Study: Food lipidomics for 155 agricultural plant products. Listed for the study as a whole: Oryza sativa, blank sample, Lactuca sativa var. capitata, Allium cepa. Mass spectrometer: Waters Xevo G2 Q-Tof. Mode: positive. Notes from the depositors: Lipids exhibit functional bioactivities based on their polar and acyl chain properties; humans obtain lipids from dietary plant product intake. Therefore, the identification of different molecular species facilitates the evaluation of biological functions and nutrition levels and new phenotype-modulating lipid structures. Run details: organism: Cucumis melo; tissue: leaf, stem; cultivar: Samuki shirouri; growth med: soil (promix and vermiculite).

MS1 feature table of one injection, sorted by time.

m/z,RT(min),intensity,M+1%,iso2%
760.702,8.96,9.7e2,56,26
766.632,8.96,5.1e2,-,-
713.682,8.96,4.4e2,-,-
704.632,8.96,4.2e2,-,-
279.232,8.96,3.7e2,-,-
338.342,8.96,3.4e2,-,-
904.825,8.97,1.7e3,41,-
992.877,8.97,1.1e3,-,-
760.686,8.97,8.8e2,62,28
712.496,8.97,5.2e2,67,-
919.852,8.98,1.3e3,-,-
946.833,8.98,7.8e2,-,-
905.816,8.98,6.4e2,-,-
735.681,8.98,5.0e2,-,-
155.121,8.98,4.3e2,-,-
693.456,8.98,3.5e2,-,-
395.367,9.00,1.3e3,32,-
147.930,9.00,1.0e3,-,-
893.536,9.00,6.3e2,-,-
301.214,9.00,3.8e2,-,-
677.624,9.00,3.8e2,-,-
838.782,9.01,1.5e3,-,-
746.669,9.01,4.7e2,-,-
676.613,9.02,1.3e3,-,-
734.675,9.02,8.7e2,-,-
851.790,9.02,5.8e2,-,-
879.832,9.02,4.9e2,-,-
890.525,9.02,4.7e2,-,-
746.685,9.02,4.6e2,-,-
995.896,9.02,3.5e2,-,-
156.141,9.02,3.5e2,-,-
944.846,9.02,1.0e3,-,-
980.856,9.02,5.4e2,-,-
710.473,9.02,4.9e2,-,-
759.673,9.03,6.6e2,-,-
733.663,9.03,6.2e2,-,-
879.616,9.03,4.7e2,-,-
842.782,9.03,4.3e2,-,-
993.832,9.03,3.6e2,-,-
810.784,9.03,1.1e3,55,-
693.417,9.03,6.6e2,-,-
945.823,9.03,6.0e2,-,-
979.834,9.03,5.4e2,-,-
906.836,9.03,5.2e2,-,-
890.044,9.03,4.2e2,-,-
747.670,9.03,4.1e2,-,-
142.122,9.03,3.6e2,-,-
878.799,9.04,8.7e2,-,-
864.804,9.04,6.3e2,57,-
139.127,9.04,5.4e2,-,-
945.870,9.04,5.4e2,-,-
279.158,9.04,4.0e2,-,-
839.788,9.04,9.0e2,-,-
843.767,9.04,7.6e2,-,-
893.509,9.04,6.3e2,-,-
714.497,9.04,6.3e2,-,-
155.118,9.04,5.9e2,-,-
860.778,9.04,4.9e2,-,-
170.155,9.04,4.8e2,-,-
873.581,9.04,4.1e2,-,-
811.782,9.04,7.6e2,-,-
993.868,9.04,6.4e2,-,-
279.155,9.04,5.9e2,-,-
1125.914,9.04,5.3e2,-,-
880.607,9.04,5.2e2,-,-
151.120,9.04,5.1e2,-,-
721.668,9.04,3.4e2,-,-
396.365,9.04,3.3e2,-,-
818.773,9.05,5.0e2,-,-
995.880,9.05,4.3e2,-,-
795.696,9.05,4.1e2,-,-
199.168,9.05,4.0e2,-,-
690.511,9.05,1.1e3,-,-
893.542,9.05,9.8e2,-,-
149.026,9.05,8.9e2,-,-
142.119,9.05,5.1e2,-,-
833.816,9.05,3.8e2,-,-
712.484,9.06,1.0e3,-,-
978.850,9.06,9.6e2,-,-
183.150,9.06,9.1e2,-,-
864.792,9.06,8.6e2,-,-
946.843,9.06,5.3e2,-,-
852.819,9.06,4.8e2,-,-
833.750,9.06,4.2e2,-,-
1033.823,9.06,4.0e2,-,-
882.622,9.06,3.7e2,-,-
978.834,9.06,7.6e2,-,-
301.217,9.06,6.2e2,-,-
878.772,9.06,5.4e2,-,-
195.130,9.06,4.8e2,-,-
716.509,9.06,4.3e2,-,-
137.109,9.06,4.1e2,-,-
906.818,9.06,3.7e2,-,-
1301.295,9.06,3.4e2,-,-
756.553,9.07,7.2e2,-,-
710.483,9.07,6.9e2,-,-
562.525,9.07,6.3e2,-,-
690.620,9.07,3.7e2,-,-
391.280,9.07,1.6e3,28,-
871.593,9.07,1.1e3,-,-
790.734,9.07,1.1e3,-,-
1302.294,9.07,5.1e2,-,-
865.819,9.07,4.7e2,-,-
832.778,9.08,1.6e3,-,-
1032.806,9.08,1.1e3,29,-
682.648,9.08,6.3e2,-,-
792.729,9.08,4.3e2,-,-
125.106,9.08,3.9e2,-,-
714.481,9.08,3.9e2,-,-
791.750,9.08,7.7e2,-,-
203.181,9.08,4.5e2,-,-
693.443,9.08,4.2e2,-,-
994.846,9.08,4.0e2,-,-
410.386,9.08,1.3e3,-,-
547.511,9.08,5.9e2,-,-
392.288,9.08,5.5e2,-,-
636.666,9.08,5.1e2,-,-
758.571,9.08,4.9e2,-,-
691.500,9.08,4.2e2,-,-
780.554,9.08,4.1e2,-,-
694.631,9.08,3.8e2,-,-
881.619,9.08,3.5e2,-,-
1023.893,9.09,1.4e3,48,12
748.692,9.09,5.7e2,-,-
411.395,9.09,5.4e2,-,-
757.548,9.09,4.2e2,-,-
338.341,9.09,4.2e2,-,-
930.838,9.09,3.8e2,-,-
818.752,9.09,5.7e2,-,-
707.653,9.10,1.2e3,-,-
1064.920,9.10,7.4e2,50,-
988.843,9.10,6.3e2,-,-
155.121,9.10,5.4e2,-,-
917.835,9.10,4.2e2,-,-
118.087,9.10,6.1e2,-,-
279.158,9.10,4.6e2,-,-
1018.906,9.10,4.1e2,-,-
199.171,9.10,3.6e2,-,-
832.787,9.11,9.0e2,58,-
905.822,9.11,7.1e2,-,-
1063.924,9.11,5.4e2,-,-
450.353,9.11,4.6e2,-,-
171.155,9.11,4.0e2,-,-
151.124,9.11,6.3e2,-,-
1018.876,9.11,4.3e2,-,-
713.487,9.11,3.6e2,-,-
142.120,9.12,6.0e2,-,-
941.841,9.12,5.8e2,-,-
795.699,9.12,3.7e2,-,-
147.931,9.12,8.6e2,-,-
718.628,9.12,5.9e2,-,-
1049.885,9.12,4.7e2,-,-
1024.893,9.12,4.1e2,-,-
139.124,9.12,6.1e2,-,-
171.146,9.12,4.7e2,-,-
878.810,9.12,3.7e2,-,-
758.578,9.13,6.0e2,-,-
907.770,9.13,5.8e2,-,-
392.284,9.13,5.4e2,-,-
693.638,9.13,4.4e2,-,-
427.372,9.13,4.2e2,-,-
301.221,9.13,3.4e2,-,-
149.932,9.13,9.9e2,-,-
908.771,9.13,6.3e2,30,-
537.454,9.13,3.8e2,-,-
943.852,9.15,1.2e3,-,-
852.782,9.15,6.7e2,-,-
671.466,9.15,4.6e2,-,-
690.522,9.15,4.5e2,-,-
1353.334,9.15,3.9e2,-,-
1064.905,9.15,6.8e2,-,-
129.103,9.15,6.4e2,-,-
894.539,9.16,6.0e2,-,-
114.090,9.16,5.9e2,-,-
930.853,9.16,1.4e3,-,-
970.873,9.16,1.0e3,-,-
155.117,9.16,5.8e2,-,-
714.496,9.16,5.4e2,-,-
905.837,9.16,4.4e2,-,-
199.168,9.16,3.5e2,-,-
410.379,9.17,4.0e2,-,-
716.509,9.17,3.5e2,-,-
865.768,9.17,3.4e2,-,-
139.121,9.17,5.9e2,-,-
1020.888,9.17,5.7e2,-,-
969.857,9.17,5.0e2,-,-
156.141,9.17,3.6e2,-,-
958.860,9.17,3.3e2,-,-
712.483,9.17,7.8e2,-,-
1350.382,9.17,7.1e2,125,-
905.816,9.17,6.8e2,-,-
852.799,9.17,6.4e2,-,-
890.812,9.17,5.5e2,-,-
690.493,9.17,5.2e2,-,-
931.850,9.17,4.9e2,-,-
971.875,9.17,4.9e2,-,-
891.828,9.17,3.8e2,-,-
537.443,9.18,8.7e2,-,-
1353.355,9.18,7.9e2,-,-
1020.914,9.18,6.6e2,-,-
828.791,9.18,6.4e2,-,-
756.556,9.18,5.2e2,-,-
680.634,9.18,4.9e2,50,-
904.793,9.18,8.3e2,-,-
970.846,9.18,4.1e2,-,-
171.150,9.19,4.5e2,-,-
450.352,9.19,4.0e2,-,-
279.156,9.19,3.8e2,-,-
930.824,9.19,8.7e2,-,-
691.507,9.19,6.6e2,-,-
693.629,9.19,6.4e2,-,-
894.857,9.19,3.6e2,-,-
706.635,9.20,6.4e2,-,-
151.125,9.20,4.4e2,-,-
1004.871,9.20,3.9e2,-,-
142.124,9.20,3.6e2,-,-
692.634,9.20,1.3e3,-,-
828.775,9.20,7.5e2,-,-
1021.912,9.20,7.3e2,-,-
873.565,9.20,6.4e2,-,-
891.805,9.20,4.8e2,-,-
1019.890,9.21,9.8e2,-,-
537.432,9.21,5.1e2,-,-
1006.879,9.21,4.4e2,-,-
1005.856,9.21,4.4e2,-,-
156.137,9.21,3.3e2,-,-
1353.377,9.21,7.1e2,-,-
675.604,9.21,5.1e2,-,-
689.505,9.21,3.9e2,-,-
831.727,9.22,9.6e2,-,-
125.109,9.22,6.1e2,-,-
756.541,9.22,6.0e2,-,-
693.450,9.22,4.8e2,-,-
1063.895,9.22,4.3e2,-,-
876.794,9.22,4.2e2,-,-
1021.858,9.23,1.1e3,-,-
854.797,9.23,4.8e2,-,-
1007.870,9.24,6.3e2,50,-
980.863,9.25,7.3e2,-,-
890.806,9.25,6.7e2,-,-
966.845,9.25,6.6e2,87,-
758.569,9.25,3.8e2,-,-
188.957,9.26,8.0e2,-,-
979.880,9.26,7.9e2,-,-
1063.872,9.26,6.2e2,-,-
1048.892,9.26,5.6e2,-,-
749.622,9.26,5.5e2,-,-
1292.427,9.26,5.0e2,-,-
171.153,9.26,3.9e2,-,-
1122.961,9.26,3.4e2,-,-
997.788,9.27,9.3e2,-,-
1081.729,9.27,7.4e2,-,-
872.575,9.27,6.6e2,-,-
830.792,9.27,6.5e2,-,-
710.486,9.27,5.3e2,-,-
894.833,9.27,5.2e2,-,-
1072.900,9.27,4.4e2,-,-
876.781,9.27,4.3e2,-,-
758.550,9.27,4.1e2,-,-
1071.880,9.27,3.9e2,-,-
1083.710,9.28,1.3e3,64,-
1108.933,9.28,6.9e2,107,-
1007.850,9.28,5.9e2,-,-
1037.892,9.28,4.0e2,-,-
997.807,9.29,1.3e3,84,-
1081.709,9.29,1.0e3,84,-
714.505,9.29,4.2e2,-,-
1064.891,9.29,3.3e2,-,-
170.133,9.30,1.0e3,-,-
1062.894,9.30,5.7e2,-,-
889.760,9.30,4.3e2,-,-
156.136,9.31,6.5e2,-,-
155.119,9.31,5.9e2,-,-
784.568,9.31,4.8e2,-,-
1123.929,9.31,4.6e2,-,-
920.840,9.32,5.8e2,-,-
895.543,9.32,4.1e2,-,-
111.090,9.32,8.7e2,-,-
183.148,9.32,8.6e2,-,-
880.821,9.32,7.4e2,28,-
872.589,9.32,5.3e2,-,-
693.630,9.32,4.0e2,-,-
833.738,9.33,1.7e3,-,-
890.789,9.33,1.3e3,-,-
129.102,9.33,6.8e2,-,-
829.693,9.33,5.8e2,-,-
919.845,9.33,4.4e2,-,-
908.529,9.33,3.6e2,-,-
872.556,9.33,3.3e2,-,-
712.488,9.34,7.7e2,-,-
711.490,9.34,3.9e2,-,-
829.711,9.35,8.4e2,-,-
833.702,9.35,7.9e2,-,-
890.778,9.35,6.9e2,-,-
757.561,9.35,4.8e2,-,-
740.697,9.35,4.4e2,-,-
398.384,9.36,5.9e2,-,-
866.818,9.36,5.5e2,-,-
279.161,9.36,4.6e2,-,-
199.169,9.36,4.4e2,-,-
147.932,9.37,1.1e3,-,-
156.139,9.37,4.5e2,-,-
714.479,9.37,4.1e2,-,-
207.155,9.37,3.8e2,-,-
575.512,9.37,3.3e2,-,-
710.471,9.38,6.5e2,-,-
766.639,9.38,5.3e2,-,-
690.502,9.39,1.1e3,-,-
427.373,9.39,5.6e2,-,-
716.523,9.39,5.4e2,-,-
677.621,9.40,1.5e3,-,-
916.832,9.40,7.4e2,-,-
714.516,9.40,5.7e2,-,-
397.374,9.40,1.4e3,-,-
545.502,9.40,1.2e3,-,-
171.150,9.40,5.7e2,-,-
713.490,9.40,5.1e2,-,-
728.690,9.40,4.2e2,-,-
888.767,9.40,4.2e2,-,-
736.707,9.40,3.7e2,-,-
918.827,9.40,3.7e2,-,-
671.469,9.40,3.5e2,-,-
879.818,9.40,7.9e2,-,-
894.533,9.40,5.4e2,-,-
710.492,9.40,3.6e2,46,-
142.126,9.40,3.5e2,-,-
114.092,9.41,8.7e2,-,-
546.516,9.41,7.1e2,-,-
714.498,9.41,4.7e2,35,-
167.034,9.41,4.1e2,-,-
932.873,9.41,4.1e2,-,-
917.836,9.41,3.7e2,-,-
397.381,9.41,1.3e3,-,-
392.287,9.41,5.3e2,-,-
689.494,9.42,7.5e2,-,-
820.776,9.42,6.0e2,-,-
859.801,9.42,5.2e2,-,-
562.533,9.42,5.2e2,-,-
831.795,9.42,4.0e2,-,-
139.126,9.42,3.5e2,-,-
167.034,9.42,3.3e2,-,-
945.860,9.43,9.7e2,-,-
712.486,9.43,7.6e2,-,-
878.799,9.43,7.6e2,-,-
207.159,9.43,6.9e2,-,-
729.701,9.43,4.6e2,-,-
139.124,9.43,4.6e2,-,-
820.758,9.43,4.2e2,-,-
409.384,9.43,1.4e3,-,-
188.956,9.43,9.2e2,-,-
758.568,9.43,5.2e2,-,-
151.121,9.43,4.9e2,-,-
756.530,9.43,4.6e2,-,-
427.385,9.43,4.0e2,-,-
820.744,9.43,3.6e2,-,-
149.019,9.44,1.0e3,-,-
149.932,9.44,1.0e3,-,-
931.822,9.44,4.8e2,-,-
894.546,9.44,7.5e2,-,-
932.856,9.44,5.0e2,-,-
930.860,9.44,4.1e2,-,-
279.155,9.44,4.0e2,-,-
171.153,9.44,4.0e2,-,-
846.793,9.45,5.1e2,-,-
780.550,9.45,4.6e2,-,-
450.362,9.45,3.6e2,-,-
721.675,9.45,3.4e2,-,-
886.822,9.45,4.5e2,-,-
427.369,9.45,4.3e2,-,-
946.879,9.46,1.3e3,-,-
873.806,9.46,6.8e2,-,-
545.511,9.46,6.0e2,-,-
139.120,9.46,4.8e2,-,-
918.815,9.46,4.3e2,-,-
860.830,9.46,4.2e2,-,-
892.836,9.46,4.0e2,-,-
845.786,9.46,3.8e2,-,-
1021.885,9.46,3.6e2,-,-
409.381,9.46,1.3e3,-,-
919.629,9.46,4.7e2,-,-
822.746,9.46,3.5e2,-,-
129.099,9.46,3.4e2,-,-
894.568,9.46,3.3e2,-,-
188.960,9.47,7.8e2,-,-
1033.856,9.47,4.4e2,-,-
871.573,9.47,1.4e3,-,-
170.130,9.47,1.4e3,-,-
871.805,9.47,9.9e2,-,-
895.552,9.47,5.6e2,-,-
691.507,9.47,4.1e2,-,-
740.711,9.48,1.3e3,38,21
207.158,9.48,4.3e2,-,-
693.441,9.48,3.6e2,-,-
149.024,9.48,1.3e3,-,-
930.839,9.48,1.1e3,-,-
714.500,9.48,9.7e2,-,-
906.845,9.48,8.3e2,-,-
536.445,9.48,5.9e2,-,-
450.343,9.48,3.4e2,-,-
993.837,9.48,9.5e2,-,-
